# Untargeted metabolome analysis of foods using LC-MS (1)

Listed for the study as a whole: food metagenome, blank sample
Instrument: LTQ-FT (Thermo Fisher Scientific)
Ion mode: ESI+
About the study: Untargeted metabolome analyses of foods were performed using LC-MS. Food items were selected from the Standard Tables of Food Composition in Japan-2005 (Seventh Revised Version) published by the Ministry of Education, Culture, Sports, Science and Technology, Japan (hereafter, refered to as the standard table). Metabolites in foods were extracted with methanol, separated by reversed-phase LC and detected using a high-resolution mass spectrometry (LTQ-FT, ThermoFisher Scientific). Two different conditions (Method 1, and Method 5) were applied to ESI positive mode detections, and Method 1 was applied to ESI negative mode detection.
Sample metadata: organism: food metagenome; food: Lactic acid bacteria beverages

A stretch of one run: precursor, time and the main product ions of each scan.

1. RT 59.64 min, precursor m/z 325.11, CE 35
1) 212.141 / 28
2) 268.139 / 999
3) 269.120 / 266
4) 307.245 / 75

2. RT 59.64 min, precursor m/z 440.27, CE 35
1) 160.963 / 287
2) 222.992 / 204
3) 225.047 / 346
4) 241.189 / 154
5) 263.294 / 115
6) 273.048 / 330
7) 276.882 / 170
8) 326.224 / 222
9) 351.075 / 212
10) 367.274 / 486
11) 369.113 / 384
12) 377.435 / 264
13) 404.669 / 999
14) 422.153 / 177
15) 422.955 / 165

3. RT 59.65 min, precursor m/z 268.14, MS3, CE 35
1) 212.053 / 999
2) 252.076 / 48

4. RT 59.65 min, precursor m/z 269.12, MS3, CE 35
1) 175.870 / 86
2) 185.113 / 38
3) 212.082 / 299
4) 213.140 / 999
5) 252.192 / 56

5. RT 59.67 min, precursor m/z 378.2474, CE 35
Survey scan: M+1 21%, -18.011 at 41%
1) 145.151 / 116
2) 157.053 / 132
3) 167.136 / 143
4) 176.944 / 194
5) 207.193 / 179
6) 255.119 / 96
7) 256.850 / 112
8) 266.314 / 110
9) 268.939 / 102
10) 273.206 / 157
11) 287.048 / 136
12) 289.030 / 256
13) 329.061 / 166
14) 342.935 / 873
15) 346.988 / 254
16) 359.219 / 84
17) 360.159 / 551
18) 361.183 / 999

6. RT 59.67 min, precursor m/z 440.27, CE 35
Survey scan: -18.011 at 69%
1) 133.027 / 66
2) 153.021 / 112
3) 191.003 / 230
4) 241.281 / 98
5) 325.000 / 125
6) 326.351 / 88
7) 334.351 / 123
8) 369.329 / 82
9) 373.198 / 58
10) 386.975 / 999
11) 393.824 / 277
12) 399.292 / 45
13) 402.411 / 92
14) 404.965 / 165
15) 409.105 / 77
16) 422.188 / 603
17) 423.380 / 303

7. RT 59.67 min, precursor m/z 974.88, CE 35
1) 380.327 / 124
2) 538.630 / 473
3) 712.253 / 561
4) 745.807 / 459
5) 800.484 / 756
6) 810.503 / 682
7) 885.365 / 648
8) 924.850 / 999
9) 925.850 / 386
10) 927.541 / 168
11) 935.041 / 715

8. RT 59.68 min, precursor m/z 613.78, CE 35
1) 227.011 / 757
2) 480.301 / 664
3) 572.114 / 268
4) 596.126 / 999

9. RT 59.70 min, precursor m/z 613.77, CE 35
1) 390.424 / 999
2) 433.112 / 483
3) 438.153 / 185
4) 456.115 / 455
5) 485.036 / 311
6) 523.072 / 601
7) 527.069 / 280
8) 541.474 / 241
9) 564.367 / 876
10) 578.085 / 350
11) 595.325 / 820
12) 604.269 / 422

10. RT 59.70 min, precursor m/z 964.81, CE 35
1) 348.086 / 88
2) 909.482 / 96
3) 928.219 / 259
4) 937.444 / 999

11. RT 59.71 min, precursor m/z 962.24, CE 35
1) 312.136 / 820
2) 454.371 / 281
3) 713.748 / 232
4) 809.903 / 996
5) 906.162 / 999
6) 923.944 / 628
7) 943.646 / 406

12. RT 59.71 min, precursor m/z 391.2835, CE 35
1) 149.024 / 839
2) 150.043 / 861
3) 167.043 / 378
4) 212.964 / 153
5) 219.225 / 152
6) 255.176 / 126
7) 261.807 / 130
8) 279.074 / 512
9) 280.020 / 999
10) 295.303 / 122
11) 328.860 / 506
12) 341.143 / 117
13) 343.293 / 819
14) 346.055 / 123
15) 347.079 / 249
16) 356.857 / 589
17) 374.162 / 652
18) 374.939 / 500

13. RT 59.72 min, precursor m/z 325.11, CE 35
1) 212.142 / 24
2) 268.165 / 999
3) 269.227 / 385
4) 279.201 / 21
5) 289.054 / 55
6) 307.172 / 119

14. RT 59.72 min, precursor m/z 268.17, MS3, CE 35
1) 212.070 / 999
2) 252.103 / 62

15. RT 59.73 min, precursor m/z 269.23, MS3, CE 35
1) 166.980 / 153
2) 212.146 / 530
3) 213.131 / 999
4) 253.293 / 38

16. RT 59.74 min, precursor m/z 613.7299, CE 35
1) 283.176 / 359
2) 319.129 / 376
3) 382.217 / 188
4) 433.049 / 579
5) 488.186 / 340
6) 520.736 / 470
7) 523.282 / 965
8) 532.992 / 416
9) 551.047 / 441
10) 553.601 / 888
11) 569.056 / 386
12) 577.269 / 999
13) 595.443 / 791
14) 596.134 / 542
15) 603.655 / 366

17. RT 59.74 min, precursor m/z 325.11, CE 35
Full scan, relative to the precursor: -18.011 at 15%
1) 212.064 / 32
2) 268.160 / 999
3) 269.261 / 304
4) 307.145 / 70

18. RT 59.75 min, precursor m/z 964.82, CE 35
1) 751.158 / 221
2) 806.031 / 529
3) 840.714 / 832
4) 877.479 / 894
5) 887.550 / 303
6) 919.882 / 874
7) 928.171 / 948
8) 941.648 / 295
9) 942.904 / 999

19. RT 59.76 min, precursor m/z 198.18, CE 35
1) 71.970 / 349
2) 81.006 / 334
3) 82.966 / 902
4) 85.967 / 206
5) 93.041 / 288
6) 95.017 / 242
7) 96.987 / 999
8) 100.043 / 211
9) 107.052 / 506
10) 111.055 / 163
11) 114.105 / 344
12) 120.993 / 542
13) 128.085 / 256
14) 135.057 / 252
15) 156.153 / 162
16) 156.945 / 237
17) 163.033 / 327
18) 180.031 / 625

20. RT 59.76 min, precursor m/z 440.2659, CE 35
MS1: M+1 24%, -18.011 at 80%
1) 197.166 / 201
2) 211.172 / 240
3) 216.790 / 417
4) 285.254 / 163
5) 328.093 / 169
6) 343.117 / 224
7) 353.175 / 429
8) 366.836 / 306
9) 368.309 / 198
10) 386.108 / 200
11) 390.166 / 222
12) 390.950 / 206
13) 393.991 / 280
14) 404.875 / 581
15) 409.101 / 999
16) 412.943 / 232
17) 421.350 / 310
18) 423.690 / 351

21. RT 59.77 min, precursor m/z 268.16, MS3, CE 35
1) 212.116 / 999
2) 252.205 / 91

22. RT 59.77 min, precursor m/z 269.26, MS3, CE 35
1) 76.235 / 44
2) 212.179 / 418
3) 213.163 / 999
4) 226.586 / 20
5) 253.327 / 45

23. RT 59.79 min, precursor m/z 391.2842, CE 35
1) 149.016 / 526
2) 149.963 / 323
3) 157.152 / 145
4) 167.072 / 126
5) 174.144 / 110
6) 255.089 / 132
7) 260.025 / 161
8) 261.837 / 110
9) 264.290 / 126
10) 271.110 / 199
11) 278.890 / 199
12) 279.973 / 999
13) 304.166 / 175
14) 328.964 / 109
15) 342.869 / 767
16) 357.222 / 212
17) 374.000 / 426
18) 374.872 / 260

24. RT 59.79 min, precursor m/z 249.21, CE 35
1) 117.015 / 131
2) 136.990 / 25
3) 144.892 / 31
4) 159.063 / 33
5) 172.979 / 999
6) 175.062 / 20
7) 188.973 / 43
8) 190.938 / 44
9) 202.964 / 54
10) 204.816 / 23
11) 230.946 / 257
12) 240.066 / 75

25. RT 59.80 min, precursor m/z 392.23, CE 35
1) 143.154 / 213
2) 146.871 / 184
3) 148.980 / 607
4) 150.008 / 443
5) 153.019 / 146
6) 165.053 / 185
7) 167.147 / 217
8) 186.943 / 295
9) 249.064 / 188
10) 260.756 / 315
11) 279.080 / 192
12) 280.112 / 435
13) 311.289 / 195
14) 329.117 / 157
15) 343.062 / 866
16) 343.976 / 165
17) 357.152 / 171
18) 374.279 / 999

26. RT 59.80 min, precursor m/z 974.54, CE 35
1) 704.052 / 307
2) 730.983 / 209
3) 814.989 / 118
4) 828.684 / 116
5) 853.383 / 81
6) 855.201 / 536
7) 880.766 / 116
8) 887.292 / 77
9) 901.740 / 78
10) 924.484 / 95
11) 935.304 / 999
12) 939.681 / 110
13) 944.656 / 188
14) 954.699 / 66
15) 956.414 / 229

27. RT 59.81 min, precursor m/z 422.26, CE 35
1) 185.015 / 272
2) 261.177 / 326
3) 302.157 / 222
4) 311.177 / 267
5) 331.889 / 435
6) 337.272 / 984
7) 339.184 / 291
8) 351.295 / 322
9) 355.174 / 840
10) 369.395 / 790
11) 373.244 / 314
12) 387.322 / 226
13) 390.696 / 773
14) 398.850 / 440
15) 403.249 / 339
16) 404.206 / 999
17) 405.062 / 551
18) 412.911 / 606

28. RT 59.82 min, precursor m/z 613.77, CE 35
1) 396.267 / 784
2) 473.551 / 490
3) 554.051 / 317
4) 595.339 / 999

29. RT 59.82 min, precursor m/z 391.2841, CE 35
1) 148.952 / 514
2) 149.941 / 159
3) 167.008 / 452
4) 213.168 / 338
5) 261.742 / 137
6) 279.096 / 625
7) 279.933 / 999
8) 283.181 / 135
9) 307.088 / 167
10) 320.270 / 194
11) 325.301 / 452
12) 342.712 / 163
13) 343.357 / 184
14) 356.686 / 542
15) 358.139 / 334
16) 372.731 / 288
17) 374.219 / 536
18) 375.287 / 600

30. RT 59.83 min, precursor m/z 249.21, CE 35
1) 111.001 / 76
2) 116.889 / 119
3) 132.957 / 102
4) 151.005 / 24
5) 165.101 / 96
6) 172.912 / 999
7) 175.115 / 99
8) 184.967 / 38
9) 202.997 / 114
10) 205.097 / 56
11) 220.760 / 35
12) 231.063 / 233

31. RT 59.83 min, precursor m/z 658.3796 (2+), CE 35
1) 221.580 / 71
2) 275.138 / 97
3) 326.271 / 96
4) 363.024 / 232
5) 414.200 / 308
6) 533.473 / 156
7) 573.301 / 554
8) 640.662 / 128
9) 690.108 / 140
10) 693.747 / 180
11) 725.127 / 105
12) 743.895 / 236
13) 896.874 / 149
14) 1015.343 / 226
15) 1024.891 / 999
16) 1248.784 / 213

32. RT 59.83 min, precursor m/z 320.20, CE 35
1) 101.083 / 137
2) 112.977 / 238
3) 133.048 / 74
4) 154.972 / 161
5) 186.196 / 334
6) 209.164 / 110
7) 242.999 / 236
8) 246.896 / 138
9) 270.836 / 428
10) 271.809 / 149
11) 276.224 / 349
12) 279.182 / 376
13) 284.138 / 201
14) 285.210 / 227
15) 288.713 / 227
16) 292.918 / 410
17) 302.190 / 999
18) 303.123 / 794

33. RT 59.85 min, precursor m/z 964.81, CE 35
1) 329.954 / 102
2) 658.511 / 172
3) 783.170 / 391
4) 824.774 / 385
5) 840.793 / 112
6) 864.143 / 990
7) 897.822 / 112
8) 920.531 / 999
9) 944.007 / 448

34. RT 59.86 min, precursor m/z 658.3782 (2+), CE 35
1) 292.141 / 82
2) 385.643 / 52
3) 402.210 / 92
4) 420.246 / 208
5) 448.875 / 85
6) 533.296 / 88
7) 560.330 / 127
8) 573.377 / 726
9) 640.153 / 173
10) 644.038 / 107
11) 649.561 / 212
12) 726.363 / 61
13) 743.560 / 999
14) 783.503 / 238
15) 896.623 / 173
16) 897.647 / 64
17) 902.256 / 67
18) 1024.537 / 629

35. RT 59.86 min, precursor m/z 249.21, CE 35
1) 100.859 / 135
2) 114.865 / 250
3) 117.021 / 64
4) 160.028 / 36
5) 163.115 / 53
6) 172.922 / 999
7) 175.210 / 144
8) 177.162 / 57
9) 191.201 / 74
10) 192.923 / 71
11) 219.992 / 95
12) 220.904 / 24
13) 231.228 / 117

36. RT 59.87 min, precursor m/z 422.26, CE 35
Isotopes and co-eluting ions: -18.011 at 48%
1) 249.020 / 211
2) 260.739 / 325
3) 264.910 / 192
4) 279.338 / 262
5) 285.298 / 310
6) 297.038 / 364
7) 314.911 / 241
8) 337.167 / 565
9) 351.388 / 747
10) 362.065 / 322
11) 369.417 / 301
12) 372.902 / 388
13) 386.148 / 447
14) 386.906 / 999
15) 391.145 / 636
16) 399.774 / 277
17) 404.361 / 706
18) 405.152 / 915

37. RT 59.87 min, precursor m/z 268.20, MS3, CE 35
1) 212.122 / 999
2) 252.159 / 58

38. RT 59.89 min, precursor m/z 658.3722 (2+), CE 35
1) 292.356 / 126
2) 402.217 / 79
3) 420.217 / 63
4) 512.887 / 153
5) 556.666 / 81
6) 561.195 / 97
7) 568.343 / 65
8) 573.290 / 999
9) 619.069 / 76
10) 640.237 / 73
11) 641.023 / 60
12) 743.467 / 996
13) 783.388 / 65
14) 896.544 / 318
15) 897.150 / 118
16) 1006.138 / 234
17) 1024.825 / 116
18) 1111.499 / 174

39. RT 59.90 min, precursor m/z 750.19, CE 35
1) 274.916 / 799
2) 482.178 / 290
3) 491.431 / 241
4) 542.214 / 427
5) 670.285 / 999
6) 685.950 / 648
7) 732.963 / 627

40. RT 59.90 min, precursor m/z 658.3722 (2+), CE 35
1) 292.292 / 48
2) 420.206 / 65
3) 534.235 / 65
4) 556.295 / 47
5) 573.470 / 999
6) 574.561 / 227
7) 627.208 / 107
8) 640.191 / 122
9) 641.478 / 57
10) 649.469 / 379
11) 743.460 / 930
12) 744.448 / 334
13) 783.637 / 65
14) 896.595 / 307
15) 897.646 / 63
16) 1024.434 / 264
17) 1025.475 / 227
18) 1111.820 / 137

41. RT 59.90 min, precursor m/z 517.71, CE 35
1) 285.115 / 287
2) 323.380 / 243
3) 338.143 / 297
4) 340.953 / 612
5) 344.122 / 90
6) 355.441 / 410
7) 381.168 / 214
8) 395.436 / 493
9) 430.100 / 146
10) 439.966 / 256
11) 449.934 / 158
12) 459.308 / 151
13) 468.193 / 517
14) 471.653 / 152
15) 497.099 / 999
16) 497.778 / 763
17) 508.269 / 257
18) 511.090 / 416

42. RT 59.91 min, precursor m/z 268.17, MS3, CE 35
1) 212.070 / 999
2) 252.169 / 29

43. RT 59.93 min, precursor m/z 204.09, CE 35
1) 83.888 / 25
2) 95.878 / 112
3) 109.954 / 21
4) 113.983 / 460
5) 125.969 / 317
6) 126.990 / 67
7) 137.965 / 212
8) 143.998 / 999
9) 144.984 / 30
10) 150.048 / 49
11) 156.055 / 211
12) 161.968 / 38
13) 167.994 / 868
14) 173.961 / 29
15) 186.017 / 463

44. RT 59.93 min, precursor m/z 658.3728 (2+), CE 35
1) 188.147 / 128
2) 213.195 / 30
3) 292.202 / 60
4) 363.362 / 83
5) 456.282 / 52
6) 476.368 / 80
7) 483.772 / 53
8) 533.217 / 98
9) 573.493 / 905
10) 593.796 / 93
11) 629.198 / 108
12) 640.444 / 123
13) 743.434 / 999
14) 783.557 / 62
15) 896.512 / 69
16) 935.422 / 75
17) 1024.363 / 184
18) 1111.570 / 374

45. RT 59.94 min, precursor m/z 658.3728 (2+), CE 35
1) 292.271 / 143
2) 402.806 / 46
3) 420.411 / 56
4) 532.969 / 125
5) 538.779 / 46
6) 573.391 / 794
7) 574.239 / 115
8) 641.016 / 52
9) 649.417 / 55
10) 650.105 / 77
11) 727.459 / 45
12) 743.418 / 999
13) 744.530 / 374
14) 783.389 / 90
15) 784.637 / 69
16) 896.451 / 325
17) 1024.512 / 437
18) 1025.615 / 179

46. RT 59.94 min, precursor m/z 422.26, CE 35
1) 123.014 / 202
2) 143.126 / 510
3) 247.033 / 427
4) 257.227 / 363
5) 265.126 / 245
6) 271.097 / 497
7) 275.304 / 261
8) 285.187 / 549
9) 311.288 / 250
10) 333.208 / 201
11) 344.241 / 519
12) 350.972 / 349
13) 353.180 / 190
14) 355.293 / 459
15) 368.670 / 699
16) 391.073 / 999
17) 405.143 / 457
18) 413.872 / 307

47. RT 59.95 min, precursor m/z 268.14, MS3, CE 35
1) 212.153 / 999
2) 252.277 / 63

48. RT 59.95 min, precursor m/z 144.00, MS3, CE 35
1) 117.118 / 72
2) 125.960 / 999

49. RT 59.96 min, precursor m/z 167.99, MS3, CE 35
1) 98.023 / 139
2) 108.202 / 41
3) 109.904 / 803
4) 122.177 / 85
5) 125.945 / 999
6) 127.067 / 122
7) 138.122 / 232
8) 139.998 / 65
9) 149.966 / 939

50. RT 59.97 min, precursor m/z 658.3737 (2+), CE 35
1) 222.169 / 76
2) 292.405 / 70
3) 402.251 / 150
4) 403.209 / 44
5) 515.246 / 42
6) 533.508 / 124
7) 562.096 / 63
8) 568.369 / 93
9) 573.429 / 999
10) 623.547 / 34
11) 640.246 / 72
12) 743.350 / 969
13) 783.432 / 111
14) 820.953 / 40
15) 896.447 / 266
16) 1024.436 / 151
17) 1075.970 / 47
18) 1111.753 / 90

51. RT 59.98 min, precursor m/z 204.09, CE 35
1) 83.897 / 32
2) 95.902 / 97
3) 113.898 / 459
4) 126.014 / 440
5) 126.991 / 40
6) 137.987 / 150
7) 143.957 / 806
8) 144.933 / 77
9) 149.967 / 40
10) 156.041 / 162
11) 168.010 / 999
12) 185.963 / 449

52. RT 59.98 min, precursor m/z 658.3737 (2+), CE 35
1) 329.036 / 35
2) 364.248 / 37
3) 420.201 / 228
4) 557.064 / 53
5) 573.363 / 999
6) 574.383 / 167
7) 630.059 / 48
8) 640.689 / 123
9) 641.508 / 167
10) 649.681 / 119
11) 722.704 / 43
12) 743.450 / 611
13) 744.519 / 184
14) 783.387 / 37
15) 896.575 / 378
16) 897.768 / 122
17) 1024.715 / 84
18) 1113.078 / 42

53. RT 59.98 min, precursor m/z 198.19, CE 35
1) 82.894 / 552
2) 93.042 / 276
3) 95.060 / 536
4) 96.877 / 773
5) 99.957 / 172
6) 107.125 / 263
7) 110.009 / 379
8) 110.953 / 251
9) 114.040 / 501
10) 120.941 / 326
11) 128.117 / 441
12) 135.032 / 486
13) 139.076 / 511
14) 156.820 / 291
15) 162.872 / 434
16) 178.035 / 223
17) 179.990 / 999
18) 180.821 / 253

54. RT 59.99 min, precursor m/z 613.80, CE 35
1) 253.000 / 547
2) 316.917 / 550
3) 356.311 / 287
4) 439.474 / 582
5) 455.456 / 750
6) 531.902 / 300
7) 551.990 / 999
8) 567.138 / 711
9) 573.842 / 736
10) 596.658 / 380

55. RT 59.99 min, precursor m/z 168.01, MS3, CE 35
1) 98.079 / 33
2) 98.884 / 173
3) 108.302 / 67
4) 108.969 / 37
5) 109.932 / 719
6) 119.463 / 157
7) 122.204 / 275
8) 125.927 / 999
9) 137.647 / 140
10) 138.961 / 67
11) 149.987 / 946

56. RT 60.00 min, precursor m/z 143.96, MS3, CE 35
1) 87.894 / 34
2) 109.204 / 24
3) 126.064 / 999

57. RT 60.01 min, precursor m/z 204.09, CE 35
1) 83.975 / 26
2) 85.030 / 23
3) 95.854 / 143
4) 96.892 / 45
5) 109.936 / 33
6) 113.989 / 633
7) 125.967 / 652
8) 126.968 / 51
9) 137.939 / 432
10) 143.971 / 979
11) 144.974 / 60
12) 149.952 / 94
13) 156.031 / 237
14) 162.026 / 97
15) 162.839 / 31
16) 167.912 / 999
17) 174.083 / 71
18) 185.986 / 638

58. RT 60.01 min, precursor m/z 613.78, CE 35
1) 267.219 / 80
2) 304.912 / 233
3) 387.248 / 464
4) 426.299 / 134
5) 437.882 / 339
6) 452.905 / 174
7) 515.457 / 465
8) 527.408 / 512
9) 535.457 / 432
10) 551.462 / 225
11) 572.113 / 394
12) 575.241 / 355
13) 595.088 / 294
14) 596.350 / 506
15) 604.347 / 999

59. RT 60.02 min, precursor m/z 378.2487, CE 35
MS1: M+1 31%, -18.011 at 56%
1) 135.108 / 210
2) 137.137 / 208
3) 141.041 / 174
4) 144.979 / 216
5) 147.188 / 366
6) 150.194 / 233
7) 185.043 / 234
8) 203.201 / 153
9) 207.153 / 490
10) 289.124 / 414
11) 325.300 / 163
12) 328.670 / 219
13) 332.816 / 375
14) 342.415 / 454
15) 343.129 / 445
16) 347.049 / 176
17) 360.134 / 999
18) 361.154 / 968

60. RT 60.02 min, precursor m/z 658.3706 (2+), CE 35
1) 292.148 / 122
2) 362.861 / 77
3) 420.263 / 219
4) 538.824 / 81
5) 565.085 / 89
6) 573.427 / 999
7) 574.551 / 120
8) 611.817 / 84
9) 617.884 / 102
10) 641.025 / 113
11) 743.560 / 757
12) 744.681 / 319
13) 783.395 / 99
14) 784.540 / 96
15) 896.618 / 575
16) 897.509 / 132
17) 953.624 / 146
18) 1024.761 / 194

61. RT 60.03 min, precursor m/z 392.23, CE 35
1) 123.126 / 238
2) 149.003 / 756
3) 167.041 / 528
4) 226.909 / 172
5) 261.078 / 273
6) 279.989 / 193
7) 313.231 / 245
8) 314.705 / 180
9) 324.944 / 293
10) 328.874 / 252
11) 341.078 / 158
12) 343.297 / 376
13) 356.794 / 165
14) 357.403 / 343
15) 361.294 / 172
16) 362.354 / 234
17) 374.333 / 999
18) 375.195 / 621

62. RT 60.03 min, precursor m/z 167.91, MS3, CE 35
1) 83.897 / 41
2) 100.030 / 43
3) 107.829 / 47
4) 109.880 / 708
5) 122.204 / 314
6) 125.999 / 999
7) 127.343 / 128
8) 137.889 / 81
9) 150.099 / 781

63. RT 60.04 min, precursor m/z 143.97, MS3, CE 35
1) 83.951 / 125
2) 126.017 / 999

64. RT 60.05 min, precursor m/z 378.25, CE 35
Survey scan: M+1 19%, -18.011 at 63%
1) 126.875 / 162
2) 137.102 / 297
3) 148.941 / 144
4) 155.188 / 433
5) 173.103 / 241
6) 197.152 / 145
7) 206.897 / 244
8) 231.952 / 180
9) 241.231 / 171
10) 243.052 / 294
11) 263.332 / 192
12) 311.072 / 297
13) 325.322 / 185
14) 328.763 / 640
15) 342.671 / 784
16) 354.022 / 242
17) 360.101 / 999
18) 360.873 / 917

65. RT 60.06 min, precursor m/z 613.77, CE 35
1) 246.021 / 270
2) 340.771 / 237
3) 344.418 / 276
4) 360.148 / 663
5) 369.146 / 279
6) 443.071 / 470
7) 496.900 / 511
8) 499.556 / 708
9) 511.219 / 457
10) 519.606 / 905
11) 551.842 / 436
12) 553.321 / 449
13) 575.221 / 381
14) 577.988 / 251
15) 583.022 / 332
16) 595.016 / 794
17) 595.624 / 999
18) 598.368 / 681

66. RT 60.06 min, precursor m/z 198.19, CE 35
1) 68.974 / 435
2) 78.993 / 377
3) 82.962 / 581
4) 83.969 / 84
5) 85.975 / 209
6) 94.977 / 535
7) 96.997 / 774
8) 99.970 / 241
9) 107.018 / 206
10) 110.998 / 384
11) 120.934 / 354
12) 128.103 / 154
13) 139.174 / 312
14) 156.010 / 120
15) 163.055 / 103
16) 170.109 / 352
17) 180.041 / 999
18) 181.028 / 435

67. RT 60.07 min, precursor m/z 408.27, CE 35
1) 177.125 / 235
2) 223.188 / 339
3) 246.236 / 118
4) 276.840 / 105
5) 301.061 / 217
6) 322.292 / 231
7) 333.829 / 244
8) 348.059 / 439
9) 357.730 / 542
10) 359.290 / 155
11) 363.301 / 999
12) 390.073 / 850

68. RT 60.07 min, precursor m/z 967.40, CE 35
1) 722.951 / 99
2) 943.327 / 999

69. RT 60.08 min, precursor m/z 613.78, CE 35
1) 272.254 / 193
2) 311.265 / 861
3) 367.007 / 398
4) 373.138 / 123
5) 401.058 / 154
6) 408.143 / 254
7) 433.184 / 153
8) 443.141 / 999
9) 465.280 / 330
10) 481.545 / 527
11) 518.998 / 561
12) 525.575 / 152
13) 539.477 / 363
14) 592.755 / 153
15) 595.447 / 912
16) 596.959 / 167

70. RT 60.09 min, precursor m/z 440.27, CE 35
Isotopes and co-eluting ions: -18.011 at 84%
1) 147.005 / 499
2) 148.983 / 276
3) 174.981 / 299
4) 185.023 / 253
5) 219.273 / 221
6) 253.121 / 270
7) 285.190 / 361
8) 353.193 / 370
9) 357.103 / 778
10) 380.298 / 297
11) 387.050 / 334
12) 399.012 / 213
13) 404.652 / 852
14) 408.953 / 883
15) 421.690 / 999
16) 422.296 / 955
17) 423.091 / 328
18) 425.335 / 382

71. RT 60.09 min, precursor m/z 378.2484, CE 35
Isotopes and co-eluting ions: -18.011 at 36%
1) 130.918 / 160
2) 143.080 / 117
3) 145.006 / 136
4) 155.041 / 295
5) 183.090 / 299
6) 219.208 / 210
7) 237.266 / 97
8) 239.113 / 182
9) 253.212 / 147
10) 273.236 / 536
11) 289.315 / 388
12) 311.249 / 128
13) 329.176 / 999
14) 331.992 / 183
15) 342.920 / 466
16) 350.088 / 322
17) 360.248 / 987
18) 361.065 / 555

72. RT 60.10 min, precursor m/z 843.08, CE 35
1) 644.386 / 242
2) 664.982 / 410
3) 709.288 / 999
4) 797.613 / 787
5) 824.722 / 674

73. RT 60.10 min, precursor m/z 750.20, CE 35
1) 275.839 / 125
2) 305.984 / 189
3) 410.141 / 119
4) 468.061 / 282
5) 481.433 / 78
6) 524.563 / 492
7) 637.945 / 61
8) 663.700 / 530
9) 704.705 / 123
10) 714.020 / 289
11) 720.894 / 363
12) 731.487 / 999
13) 732.733 / 526
14) 735.515 / 363

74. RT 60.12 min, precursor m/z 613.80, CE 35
1) 350.827 / 295
2) 353.279 / 999
3) 367.321 / 394
4) 388.425 / 562
5) 401.322 / 169
6) 451.309 / 166
7) 473.342 / 383
8) 494.197 / 182
9) 514.759 / 478
10) 516.962 / 459
11) 542.226 / 446
12) 551.022 / 173
13) 578.202 / 294
14) 581.831 / 351
15) 585.014 / 260
16) 597.570 / 332
17) 604.560 / 779
18) 606.043 / 181
